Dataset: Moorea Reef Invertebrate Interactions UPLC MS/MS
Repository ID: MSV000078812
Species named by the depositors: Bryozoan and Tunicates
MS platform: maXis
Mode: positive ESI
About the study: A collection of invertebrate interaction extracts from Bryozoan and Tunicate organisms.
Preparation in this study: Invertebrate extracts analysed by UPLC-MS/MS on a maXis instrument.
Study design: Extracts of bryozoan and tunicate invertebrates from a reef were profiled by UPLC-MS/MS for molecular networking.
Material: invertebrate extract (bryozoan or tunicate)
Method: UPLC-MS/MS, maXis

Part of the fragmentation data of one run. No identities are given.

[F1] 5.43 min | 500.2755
# mass/charge, Relative intensity
120.0923, 0.428
124.0233, 0.421
136.1196, 0.484
296.2478, 0.508
300.8736, 0.428
318.8750, 0.437
359.2569, 1.000
391.3586, 0.476
437.2020, 0.476
453.1762, 0.690

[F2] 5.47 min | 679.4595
# mass/charge, Relative intensity
141.0951, 0.188
173.0921, 0.174
226.9468, 0.167
437.1912, 0.254
438.2088, 0.239
453.1714, 0.159
465.8382, 0.138
553.1174, 0.145
635.2515, 0.177
679.4587, 1.000

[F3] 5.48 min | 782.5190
# mass/charge, Relative intensity
107.9690, 0.157
184.0681, 0.285
223.7878, 0.145
353.0933, 0.151
366.2574, 0.157
368.3112, 1.000
369.3164, 0.600
370.3334, 0.178
437.1927, 0.368
439.1941, 0.136

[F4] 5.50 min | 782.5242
# mass/charge, Relative intensity
184.0789, 0.269
273.0971, 0.127
285.7032, 0.127
302.3102, 0.118
314.9303, 0.173
368.3135, 1.000
369.3171, 0.188
437.1941, 0.462
438.2011, 0.165
657.6993, 0.145

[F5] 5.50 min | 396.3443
# mass/charge, Relative intensity
136.1473, 0.624
144.9796, 0.570
149.0139, 0.527
259.1674, 0.645
308.8815, 0.548
313.2087, 0.667
338.3469, 0.505
346.8684, 0.538
347.8137, 0.527
396.3448, 1.000

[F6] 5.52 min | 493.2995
# mass/charge, Relative intensity
109.0984, 0.480
123.1146, 0.598
144.8337, 0.500
184.0798, 1.000
196.0884, 0.608
221.9620, 0.637
347.1837, 0.520
393.2062, 0.539
400.8470, 0.921
491.2518, 0.647

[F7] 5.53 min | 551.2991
# mass/charge, Relative intensity
53.9487, 0.553
113.9693, 0.706
147.1214, 0.577
213.9606, 0.577
433.2295, 0.577
435.3311, 0.729
437.0881, 0.565
437.1975, 1.000
442.4813, 0.635
453.3271, 0.800

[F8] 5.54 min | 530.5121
# mass/charge, Relative intensity
173.1186, 0.079
206.1262, 0.111
246.1698, 0.091
323.8776, 0.097
422.2058, 0.111
437.1937, 1.000
438.1942, 0.260
480.4661, 0.081
489.4891, 0.107
497.3089, 0.082

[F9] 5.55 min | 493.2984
# mass/charge, Relative intensity
111.1166, 0.346
149.1355, 0.377
184.0728, 1.000
185.0797, 0.539
210.1866, 0.408
286.9421, 0.423
338.2951, 0.369
407.9305, 0.539
423.8217, 0.454
437.1967, 0.469

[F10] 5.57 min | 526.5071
# mass/charge, Relative intensity
330.1609, 0.102
403.9431, 0.160
405.8521, 0.146
407.2018, 0.109
437.1939, 1.000
438.1996, 0.489
438.2864, 0.104
469.8396, 0.104
502.1551, 0.104
507.2938, 0.125

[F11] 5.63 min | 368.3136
# mass/charge, Relative intensity
124.1186, 0.342
126.8434, 0.350
135.0796, 0.410
151.1435, 0.427
189.9760, 0.504
253.0133, 0.333
280.9661, 0.436
331.2098, 0.350
334.8722, 0.350
368.3130, 1.000

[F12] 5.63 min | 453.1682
# mass/charge, Relative intensity
129.0526, 0.646
151.1523, 0.722
183.1196, 0.646
284.8937, 0.658
311.2541, 1.000
313.1999, 0.759
327.2400, 0.557
342.8685, 0.570
409.2409, 0.607
453.1622, 0.620

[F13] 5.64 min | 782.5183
# mass/charge, Relative intensity
185.1384, 0.049
186.8391, 0.049
273.1104, 0.049
315.3048, 0.046
337.0413, 0.049
368.3115, 1.000
369.3123, 0.228
370.3268, 0.068
437.1916, 0.182
631.1031, 0.040

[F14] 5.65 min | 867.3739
# mass/charge, Relative intensity
203.1216, 0.139
309.2419, 0.104
311.2739, 0.134
441.9500, 0.147
447.2972, 0.128
452.4016, 0.150
453.1659, 1.000
454.1721, 0.513
455.1649, 0.262
663.0410, 0.112

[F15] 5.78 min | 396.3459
# mass/charge, Relative intensity
132.1003, 0.255
146.1218, 0.181
241.8787, 0.177
248.9327, 0.226
271.0827, 0.222
292.0211, 0.181
295.1906, 0.177
336.3253, 0.321
338.3387, 0.342
396.3453, 1.000

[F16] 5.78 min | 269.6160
# mass/charge, Relative intensity
124.1251, 0.387
131.0053, 0.416
134.9455, 0.394
136.9306, 0.549
154.9406, 1.000
156.0461, 0.366
169.0535, 0.387
176.9470, 0.387
260.9200, 0.444
263.7743, 0.401

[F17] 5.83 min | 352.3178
# mass/charge, Relative intensity
101.0387, 0.598
191.0548, 0.573
253.8903, 0.671
260.9329, 0.549
283.0168, 0.585
299.1061, 0.585
310.3130, 1.000
336.3226, 0.841
338.3430, 0.683
352.3190, 0.915

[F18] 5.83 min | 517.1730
# mass/charge, Relative intensity
104.1045, 0.053
142.9384, 0.127
146.9790, 0.053
152.1403, 0.055
184.0734, 0.295
284.2964, 0.072
291.1077, 0.054
364.0457, 0.066
439.2434, 0.117
517.1694, 1.000

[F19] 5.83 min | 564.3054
# mass/charge, Relative intensity
104.1065, 0.626
145.9200, 0.420
146.9808, 1.000
184.0714, 0.382
186.1356, 0.412
317.1970, 0.366
381.2366, 0.542
505.2236, 0.916
521.1445, 0.450
555.1685, 0.397

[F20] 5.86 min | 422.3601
# mass/charge, Relative intensity
104.1146, 0.348
184.0763, 0.778
298.9204, 0.415
317.1332, 0.348
319.2087, 0.378
319.8771, 0.378
329.0702, 0.385
357.3507, 0.452
420.3460, 1.000
422.3579, 0.867

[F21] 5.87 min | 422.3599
# mass/charge, Relative intensity
168.0581, 0.211
313.1927, 0.180
313.3525, 0.244
327.9383, 0.195
354.3205, 0.226
363.0672, 0.180
394.8444, 0.195
420.3438, 0.199
420.3950, 0.342
422.3553, 1.000

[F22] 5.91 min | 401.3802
# mass/charge, Relative intensity
55.0793, 0.105
149.0867, 0.093
150.1082, 0.096
236.1012, 0.098
283.2643, 0.123
312.3237, 0.130
338.3387, 1.000
339.3467, 0.639
382.3629, 0.105
401.3809, 0.288

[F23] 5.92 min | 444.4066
# mass/charge, Relative intensity
125.0974, 0.229
132.1004, 0.399
240.2386, 0.247
281.1489, 0.238
338.3428, 0.426
344.3462, 0.251
382.3677, 0.471
383.3710, 0.256
442.3811, 0.341
444.4005, 1.000

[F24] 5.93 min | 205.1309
# mass/charge, Relative intensity
107.0841, 0.480
129.0704, 0.510
147.9304, 0.600
156.9740, 1.000
170.0258, 0.470
171.0855, 0.660
174.9854, 0.520
185.9804, 0.570
187.0182, 0.450
205.1274, 0.450

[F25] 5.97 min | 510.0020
# mass/charge, Relative intensity
177.1773, 0.742
207.0636, 1.000
243.2107, 0.712
252.1755, 0.697
289.1494, 0.924
362.9913, 0.758
429.3693, 1.000
432.3023, 0.788
446.7461, 0.758
467.1529, 0.742

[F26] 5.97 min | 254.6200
# mass/charge, Relative intensity
107.0864, 0.305
127.9680, 0.293
131.0098, 0.293
200.9503, 0.305
210.8126, 0.305
212.9231, 0.351
216.9390, 1.000
229.1124, 0.310
234.9501, 0.730
236.9501, 0.316

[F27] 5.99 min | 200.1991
# mass/charge, Relative intensity
120.9505, 0.358
138.9605, 0.555
140.9601, 0.934
148.0661, 0.394
156.9644, 1.000
157.0640, 0.401
158.9664, 0.365
174.9831, 0.671
176.9751, 0.540
183.0846, 0.416

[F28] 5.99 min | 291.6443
# mass/charge, Relative intensity
130.0237, 0.309
132.9888, 0.335
134.9479, 0.389
203.1074, 0.463
211.9867, 0.302
240.1004, 0.463
246.0385, 0.315
249.1810, 1.000
252.0619, 0.376
253.0955, 0.356

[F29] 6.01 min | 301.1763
# mass/charge, Relative intensity
112.9903, 0.386
136.9314, 1.000
137.0079, 0.496
138.9910, 0.428
173.0949, 0.412
192.0651, 0.395
194.9077, 0.487
230.9526, 0.445
244.9416, 0.420
279.0955, 0.513

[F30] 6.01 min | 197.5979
# mass/charge, Relative intensity
134.9432, 0.366
138.9527, 0.327
140.9614, 0.315
156.0799, 1.000
156.9730, 0.378
158.9695, 0.303
163.0831, 0.358
165.0828, 0.378
168.0804, 0.374
174.9781, 0.666

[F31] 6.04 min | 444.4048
# mass/charge, Relative intensity
195.1981, 0.294
330.1611, 0.320
336.3210, 0.376
338.3409, 0.645
380.3575, 0.477
382.3704, 0.751
383.3762, 0.528
441.3763, 0.416
442.3764, 0.325
444.4048, 1.000

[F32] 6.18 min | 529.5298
# mass/charge, Relative intensity
119.0831, 0.100
149.0066, 0.098
184.0817, 0.098
214.0827, 0.110
256.2632, 1.000
257.2666, 0.129
333.1164, 0.108
339.2979, 0.096
460.5306, 0.102
490.8582, 0.106

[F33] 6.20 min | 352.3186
# mass/charge, Relative intensity
130.9984, 0.351
185.1220, 0.487
218.9583, 0.522
236.0646, 0.378
258.8838, 0.496
263.2931, 0.414
310.1692, 0.324
336.3217, 0.351
338.3406, 1.000
346.8017, 0.514

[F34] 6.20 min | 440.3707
# mass/charge, Relative intensity
126.8791, 0.079
150.0402, 0.068
245.1874, 0.067
266.2812, 0.246
314.1648, 0.067
375.8778, 0.085
380.9272, 0.072
382.3630, 0.137
424.3863, 0.070
440.3682, 1.000

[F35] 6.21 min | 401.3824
# mass/charge, Relative intensity
88.0803, 0.067
102.0891, 0.157
215.9316, 0.075
251.9101, 0.064
338.3417, 1.000
339.3442, 0.333
382.3670, 0.133
383.3696, 0.079
399.3646, 0.068
401.3825, 0.356

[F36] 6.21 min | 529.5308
# mass/charge, Relative intensity
140.1470, 0.104
164.0776, 0.104
256.2622, 1.000
257.2631, 0.221
284.2901, 0.112
358.4204, 0.109
389.2245, 0.122
472.5677, 0.117
474.8058, 0.112
484.2299, 0.114

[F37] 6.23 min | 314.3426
# mass/charge, Relative intensity
130.9892, 0.240
136.9312, 0.281
183.0628, 0.235
240.2708, 0.300
240.8896, 0.286
252.2794, 0.253
258.2787, 1.000
270.9613, 0.240
282.8859, 0.240
314.3383, 0.783

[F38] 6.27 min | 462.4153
# mass/charge, Relative intensity
176.9894, 0.235
187.0648, 0.226
277.1782, 0.187
312.3230, 0.481
317.1864, 0.184
356.3522, 1.000
357.3511, 0.203
400.3787, 0.387
437.1812, 0.274
462.4170, 0.426

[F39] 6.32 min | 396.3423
# mass/charge, Relative intensity
181.2135, 0.158
184.0714, 0.116
198.9646, 0.111
251.0144, 0.113
261.0291, 0.133
294.3198, 0.128
303.1095, 0.118
314.6691, 0.123
338.3413, 1.000
352.1708, 0.116

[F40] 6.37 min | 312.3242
# mass/charge, Relative intensity
118.9224, 0.573
190.9365, 0.469
192.8679, 0.521
204.9311, 0.438
228.0959, 0.594
267.9154, 0.583
276.9187, 0.615
287.1371, 0.521
294.9159, 0.635
312.3249, 1.000

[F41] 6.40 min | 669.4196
# mass/charge, Relative intensity
238.7707, 0.109
248.2083, 0.132
292.9705, 0.135
325.3356, 0.127
345.0298, 0.109
377.2403, 0.125
464.8214, 0.127
504.5509, 0.125
518.3281, 0.140
669.4160, 1.000

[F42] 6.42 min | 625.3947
# mass/charge, Relative intensity
115.0333, 0.188
277.1451, 0.204
325.1600, 0.183
333.2035, 0.175
349.2657, 0.188
352.3252, 0.171
357.1453, 0.183
394.0188, 0.217
502.7612, 0.188
625.3953, 1.000

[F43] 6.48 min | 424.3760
# mass/charge, Relative intensity
149.1020, 0.568
150.1042, 0.284
183.0953, 0.278
256.2630, 0.463
314.2038, 0.278
331.2133, 0.284
366.1282, 0.358
375.0340, 0.290
422.3572, 0.512
424.3763, 1.000

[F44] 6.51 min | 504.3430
# mass/charge, Relative intensity
104.1059, 0.293
105.1095, 0.190
137.0424, 0.207
200.2002, 1.000
201.2014, 0.507
354.0025, 0.203
435.2562, 0.186
443.2507, 0.386
445.2682, 0.527
502.3712, 0.348

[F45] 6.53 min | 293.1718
# mass/charge, Relative intensity
118.9203, 0.663
154.9463, 0.531
161.1023, 0.898
162.0965, 1.000
163.9223, 0.653
186.9370, 0.623
207.0351, 0.571
235.1610, 0.816
237.0406, 0.510
249.1834, 0.551

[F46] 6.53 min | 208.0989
# mass/charge, Relative intensity
56.9730, 0.533
131.0918, 0.500
135.0439, 1.000
163.0119, 0.576
168.0814, 0.554
170.9948, 0.609
176.0724, 0.543
185.1086, 0.598
189.1305, 0.576
189.1613, 0.598

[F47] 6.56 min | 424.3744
# mass/charge, Relative intensity
162.1370, 0.388
242.9007, 0.395
276.9630, 0.342
280.2663, 0.342
295.1975, 0.349
307.9037, 0.349
313.2053, 0.401
341.2461, 0.342
422.3745, 0.342
424.3741, 1.000

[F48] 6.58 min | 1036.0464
# mass/charge, Relative intensity
305.1630, 0.373
730.5922, 0.331
821.0150, 0.441
858.6457, 0.331
901.9276, 0.313
943.9969, 1.000
944.1212, 0.331
956.5066, 0.347
959.6033, 0.432
972.2879, 0.365

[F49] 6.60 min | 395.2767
# mass/charge, Relative intensity
120.9241, 0.803
268.1792, 0.754
281.9135, 0.803
298.9168, 0.787
342.0621, 0.738
347.1944, 1.000
348.8901, 0.902
366.7486, 0.967
377.8972, 0.754
382.3089, 0.820

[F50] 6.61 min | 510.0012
# mass/charge, Relative intensity
104.1022, 0.642
247.0690, 0.483
339.2825, 0.533
385.1543, 0.483
419.1818, 0.575
424.8084, 0.475
468.2754, 0.475
505.9949, 0.525
507.3302, 1.000
507.4280, 0.517

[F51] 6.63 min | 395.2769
# mass/charge, Relative intensity
177.0292, 0.707
252.1441, 0.861
259.1433, 0.753
261.1483, 0.707
283.8942, 0.984
301.1399, 0.830
335.0287, 0.800
369.2367, 1.000
377.8963, 0.923
386.8819, 0.830

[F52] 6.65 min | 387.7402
# mass/charge, Relative intensity
149.0211, 0.658
157.0442, 0.721
225.1260, 0.658
266.1379, 0.823
282.2846, 0.595
339.3494, 0.633
341.1807, 0.924
354.8900, 0.620
359.1819, 0.797
385.2925, 1.000

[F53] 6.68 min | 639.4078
# mass/charge, Relative intensity
168.0607, 0.231
184.0736, 0.251
185.0707, 0.261
297.2481, 0.241
361.2655, 0.261
468.2886, 0.281
474.7541, 0.281
476.8105, 0.236
541.1360, 0.281
639.4064, 1.000

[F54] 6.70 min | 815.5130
# mass/charge, Relative intensity
115.0547, 0.408
184.0701, 0.708
517.3375, 0.359
603.7500, 0.417
628.7621, 0.369
648.3582, 0.495
675.4053, 0.388
679.4277, 0.398
756.4839, 0.476
815.5193, 1.000

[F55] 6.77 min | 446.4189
# mass/charge, Relative intensity
145.0874, 0.250
150.0281, 0.269
165.0472, 0.341
245.1439, 0.351
341.3587, 0.341
383.3883, 0.260
384.3805, 1.000
428.4000, 0.236
444.3741, 0.308
446.4183, 0.990

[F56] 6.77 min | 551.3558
# mass/charge, Relative intensity
109.1016, 0.158
155.0712, 0.155
256.2653, 0.436
268.0393, 0.155
272.8967, 0.158
426.2364, 0.185
493.2670, 0.152
507.3248, 0.155
509.1139, 0.248
551.3549, 1.000

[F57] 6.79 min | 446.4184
# mass/charge, Relative intensity
132.1020, 0.123
284.2976, 0.146
285.3150, 0.111
301.2460, 0.119
340.3540, 0.161
343.7527, 0.119
371.0962, 0.117
384.3828, 1.000
385.3865, 0.403
446.4183, 0.960

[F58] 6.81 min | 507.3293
# mass/charge, Relative intensity
104.1025, 0.111
171.1457, 0.113
200.2028, 0.171
337.2822, 0.093
359.8944, 0.095
371.1805, 0.105
392.8865, 0.093
423.2973, 0.105
504.3728, 0.097
507.3276, 1.000

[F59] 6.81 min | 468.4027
# mass/charge, Relative intensity
198.1463, 0.104
264.9612, 0.100
266.2026, 0.115
289.1495, 0.102
294.3163, 0.187
295.3103, 0.107
298.1437, 0.102
326.8694, 0.102
420.1889, 0.100
468.3967, 1.000

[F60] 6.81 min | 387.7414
# mass/charge, Relative intensity
171.0052, 0.402
260.0597, 0.364
275.0663, 0.402
277.1318, 0.386
293.1746, 0.545
330.1065, 0.379
341.1754, 0.758
341.2351, 0.402
361.2466, 0.379
385.2840, 1.000

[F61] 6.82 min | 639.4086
# mass/charge, Relative intensity
172.1202, 0.249
257.0184, 0.233
367.1107, 0.228
423.3218, 0.238
479.7335, 0.249
490.7744, 0.281
560.1284, 0.243
583.2442, 0.265
632.3326, 0.233
639.4067, 1.000

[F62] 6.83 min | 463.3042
# mass/charge, Relative intensity
125.0999, 0.116
174.0461, 0.120
188.0645, 0.130
233.0703, 0.126
259.9059, 0.139
261.1483, 0.130
294.3115, 0.151
355.9023, 0.122
363.1885, 0.124
463.3015, 1.000

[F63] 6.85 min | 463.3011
# mass/charge, Relative intensity
115.0974, 0.107
127.0361, 0.105
158.1128, 0.112
225.1081, 0.105
294.3158, 0.227
304.1495, 0.105
312.3251, 0.158
352.8882, 0.130
388.8876, 0.124
463.3038, 1.000

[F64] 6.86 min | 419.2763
# mass/charge, Relative intensity
125.0021, 0.099
171.0573, 0.115
182.9851, 0.113
191.0769, 0.110
232.9307, 0.115
241.9779, 0.142
293.1430, 0.128
313.2034, 0.117
324.8769, 0.115
419.2746, 1.000

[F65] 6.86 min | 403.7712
# mass/charge, Relative intensity
49.9738, 0.343
150.1110, 0.372
293.9960, 0.358
315.1929, 0.372
340.1339, 0.380
343.1705, 0.372
343.2003, 1.000
344.1934, 0.350
347.2652, 0.460
370.3420, 0.416

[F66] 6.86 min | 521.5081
# mass/charge, Relative intensity
184.0749, 0.497
342.1176, 0.435
368.3849, 0.497
395.4839, 0.633
446.1496, 0.408
479.0811, 1.000
481.0856, 0.469
489.4889, 0.381
518.3615, 0.503
519.3636, 0.401

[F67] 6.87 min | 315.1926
# mass/charge, Relative intensity
136.9306, 0.450
172.1202, 0.530
186.9343, 0.470
209.1324, 0.460
247.0848, 0.540
258.9096, 0.550
263.7873, 0.580
267.9221, 0.640
273.9163, 0.460
294.9322, 1.000

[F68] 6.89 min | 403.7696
# mass/charge, Relative intensity
140.9630, 0.540
235.0940, 0.590
265.0034, 0.610
278.9294, 0.540
293.1696, 0.640
331.7167, 0.490
337.1910, 0.500
343.1960, 1.000
361.2041, 0.580
401.7433, 0.620

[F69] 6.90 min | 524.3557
# mass/charge, Relative intensity
115.0375, 0.146
171.0207, 0.170
184.0662, 0.235
256.2605, 0.149
300.8802, 0.140
331.2458, 0.143
345.8172, 0.137
395.2707, 0.161
439.3027, 0.149
524.3510, 1.000

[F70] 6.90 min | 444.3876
# mass/charge, Relative intensity
104.1065, 0.533
156.0362, 0.524
226.0579, 0.486
280.1730, 0.533
284.2930, 1.000
288.9431, 0.629
349.2469, 0.514
384.8109, 0.495
414.2209, 0.552
444.3851, 0.695

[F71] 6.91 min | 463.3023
# mass/charge, Relative intensity
127.0405, 0.537
142.0560, 0.505
149.0988, 0.610
180.1094, 0.653
208.1669, 0.610
294.3151, 1.000
395.2791, 0.526
419.1905, 0.568
419.3982, 0.600
463.3024, 0.989

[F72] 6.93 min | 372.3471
# mass/charge, Relative intensity
121.0992, 0.411
133.0392, 0.486
137.0935, 0.393
184.0736, 0.467
185.9701, 0.402
202.2437, 0.458
220.1225, 0.411
311.2993, 0.607
320.9737, 0.495
370.4069, 1.000

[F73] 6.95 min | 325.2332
# mass/charge, Relative intensity
115.1122, 0.926
121.1013, 0.618
153.1257, 0.529
161.1356, 0.544
186.2170, 1.000
191.0465, 0.618
214.9887, 0.471
235.8966, 0.706
238.8783, 0.588
290.8904, 0.544

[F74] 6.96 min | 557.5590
# mass/charge, Relative intensity
159.1146, 0.206
184.0762, 0.206
254.0995, 0.206
256.2605, 1.000
278.1857, 0.202
284.2922, 0.899
284.3203, 0.223
285.2932, 0.405
293.1677, 0.239
418.7386, 0.227

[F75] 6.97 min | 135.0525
# mass/charge, Relative intensity
97.9971, 0.419
106.0668, 1.000
119.9724, 0.398
120.0813, 0.409
121.0882, 0.957
133.0805, 0.409

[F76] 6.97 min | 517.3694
# mass/charge, Relative intensity
150.0305, 0.099
256.2663, 0.118
264.2784, 0.132
309.9136, 0.105
318.9137, 0.103
341.1919, 0.093
368.2510, 0.115
428.3413, 0.115
465.2461, 0.095
517.3701, 1.000

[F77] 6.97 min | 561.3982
# mass/charge, Relative intensity
120.0879, 0.246
220.9377, 0.265
257.2686, 0.412
258.2666, 0.242
282.9230, 0.251
363.2149, 0.246
410.8275, 0.242
443.2594, 0.265
481.8092, 0.242
561.3960, 1.000

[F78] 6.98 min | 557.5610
# mass/charge, Relative intensity
162.1268, 0.347
205.1533, 0.426
213.2221, 0.411
246.0914, 0.397
256.2627, 1.000
257.2719, 0.532
284.2899, 0.603
395.2792, 0.418
444.1895, 0.461
468.2497, 0.426

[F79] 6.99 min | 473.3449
# mass/charge, Relative intensity
150.0646, 0.092
176.9867, 0.096
184.0789, 0.103
224.1451, 0.090
355.2945, 0.103
359.1703, 0.107
430.3278, 0.100
461.1795, 0.107
466.3580, 0.094
473.3441, 1.000

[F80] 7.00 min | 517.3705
# mass/charge, Relative intensity
104.1045, 0.161
115.0738, 0.161
241.0288, 0.175
315.1846, 0.179
332.8913, 0.212
341.1726, 0.179
381.3114, 0.186
384.8656, 0.168
430.3072, 0.193
517.3696, 1.000

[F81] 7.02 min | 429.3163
# mass/charge, Relative intensity
129.0752, 0.168
153.1257, 0.139
216.9910, 0.147
260.9137, 0.149
261.1587, 0.141
272.9066, 0.141
311.2911, 0.940
325.1959, 0.141
331.2206, 0.228
429.3181, 1.000

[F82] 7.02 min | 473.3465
# mass/charge, Relative intensity
135.0518, 0.171
179.9787, 0.167
247.1348, 0.164
249.1305, 0.198
257.2576, 0.147
302.1651, 0.205
339.6681, 0.164
364.8203, 0.225
385.1780, 0.188
473.3400, 1.000

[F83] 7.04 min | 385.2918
# mass/charge, Relative intensity
108.0559, 0.126
154.0254, 0.123
231.0040, 0.150
255.1247, 0.128
320.2259, 0.121
333.2108, 0.128
338.3388, 0.123
340.8862, 0.123
341.1777, 0.188
385.2932, 1.000

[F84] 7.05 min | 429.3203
# mass/charge, Relative intensity
137.9355, 0.269
184.0726, 0.452
190.7910, 0.279
242.9255, 0.250
256.2633, 0.389
284.2931, 0.428
311.3038, 0.303
312.2999, 0.361
379.8410, 0.303
429.3175, 1.000

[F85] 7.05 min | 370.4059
# mass/charge, Relative intensity
174.1913, 0.553
209.0547, 0.511
212.9231, 0.617
233.9122, 0.500
245.0381, 0.511
251.2825, 0.511
296.1997, 0.521
303.1859, 0.542
312.3226, 0.553
370.4071, 1.000

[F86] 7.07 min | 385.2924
# mass/charge, Relative intensity
83.9414, 0.762
97.0641, 0.889
106.0351, 0.810
154.9408, 0.952
196.9889, 0.810
207.0551, 0.841
285.1700, 0.825
286.3007, 0.778
313.2419, 1.000
385.2872, 0.920

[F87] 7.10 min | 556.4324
# mass/charge, Relative intensity
229.2329, 0.261
255.7477, 0.201
256.2652, 1.000
257.2591, 0.201
275.1982, 0.197
284.2920, 0.357
311.2913, 0.201
407.2917, 0.205
518.7586, 0.209
556.4397, 0.269

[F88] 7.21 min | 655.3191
# mass/charge, Relative intensity
202.0939, 0.234
231.1281, 0.234
267.1262, 0.711
302.1860, 0.239
323.1810, 1.000
331.1230, 0.239
468.2845, 0.254
543.1830, 0.542
633.1435, 0.244
655.3251, 0.274

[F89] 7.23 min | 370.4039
# mass/charge, Relative intensity
124.0056, 0.072
174.1825, 0.105
203.2179, 0.107
212.2404, 0.079
243.9589, 0.072
287.0901, 0.069
318.2252, 0.068
320.2010, 0.073
352.3947, 0.108
370.4042, 1.000

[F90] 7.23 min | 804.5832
# mass/charge, Relative intensity
168.0839, 0.096
176.1912, 0.133
184.0731, 1.000
185.0733, 0.217
273.0709, 0.106
355.2084, 0.096
592.4114, 0.094
660.4365, 0.094
673.7673, 0.120
745.4734, 0.094

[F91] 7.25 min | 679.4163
# mass/charge, Relative intensity
184.0733, 0.826
184.0933, 0.212
204.0836, 0.199
293.1677, 0.199
408.2837, 0.233
409.0758, 0.275
489.8274, 0.280
533.7007, 0.212
677.2872, 0.280
679.4226, 1.000

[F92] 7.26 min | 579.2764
# mass/charge, Relative intensity
270.2745, 0.340
274.2784, 0.389
302.2084, 0.528
305.2430, 0.347
340.2401, 0.361
363.8938, 0.493
430.3237, 0.368
544.3770, 0.354
555.1403, 0.340
579.2715, 1.000

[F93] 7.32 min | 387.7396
# mass/charge, Relative intensity
179.9679, 0.169
242.9222, 0.166
273.1068, 0.229
276.1154, 0.214
328.2803, 0.154
332.0461, 0.184
341.1757, 1.000
342.1783, 0.231
343.1797, 0.160
357.2277, 0.166

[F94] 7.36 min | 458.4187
# mass/charge, Relative intensity
117.1139, 0.294
130.0531, 0.270
148.0297, 0.279
156.1405, 0.373
174.1469, 1.000
181.1064, 0.260
235.8507, 0.260
284.2947, 0.328
325.3105, 0.250
330.1316, 0.279

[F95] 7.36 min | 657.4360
# mass/charge, Relative intensity
183.1167, 0.213
267.1202, 0.831
299.2986, 0.239
323.1823, 1.000
323.2082, 0.400
343.1886, 0.209
415.1754, 0.374
433.1852, 0.348
471.2355, 0.296
527.2996, 0.365

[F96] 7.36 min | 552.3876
# mass/charge, Relative intensity
107.9711, 0.493
117.0924, 0.336
170.1868, 0.343
178.1315, 0.425
270.2678, 0.534
302.8602, 0.349
345.1664, 0.404
354.1031, 0.356
415.2171, 0.356
552.3818, 1.000

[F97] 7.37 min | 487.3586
# mass/charge, Relative intensity
110.0185, 0.167
223.0832, 0.178
257.0693, 0.161
303.2134, 0.164
320.8951, 0.181
336.0303, 0.170
349.7079, 0.181
446.8552, 0.146
485.2611, 0.140
487.3596, 1.000

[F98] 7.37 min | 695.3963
# mass/charge, Relative intensity
184.0727, 1.000
185.0787, 0.270
201.1589, 0.239
303.2238, 0.204
336.2673, 0.396
395.2632, 0.204
423.2971, 0.196
558.5569, 0.239
586.7845, 0.200
695.3943, 0.635

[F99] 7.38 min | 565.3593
# mass/charge, Relative intensity
121.1013, 0.333
163.0829, 0.370
223.1441, 0.291
226.9469, 0.794
249.1021, 0.352
284.2862, 0.297
292.2556, 0.291
316.1562, 0.358
340.2363, 0.297
565.3588, 1.000

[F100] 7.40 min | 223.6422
# mass/charge, Relative intensity
95.0886, 0.253
109.1015, 0.199
111.1164, 0.172
123.1144, 0.204
131.0000, 1.000
134.9431, 0.217
149.0147, 0.403
161.0875, 0.199
166.9613, 0.208
199.9561, 0.177
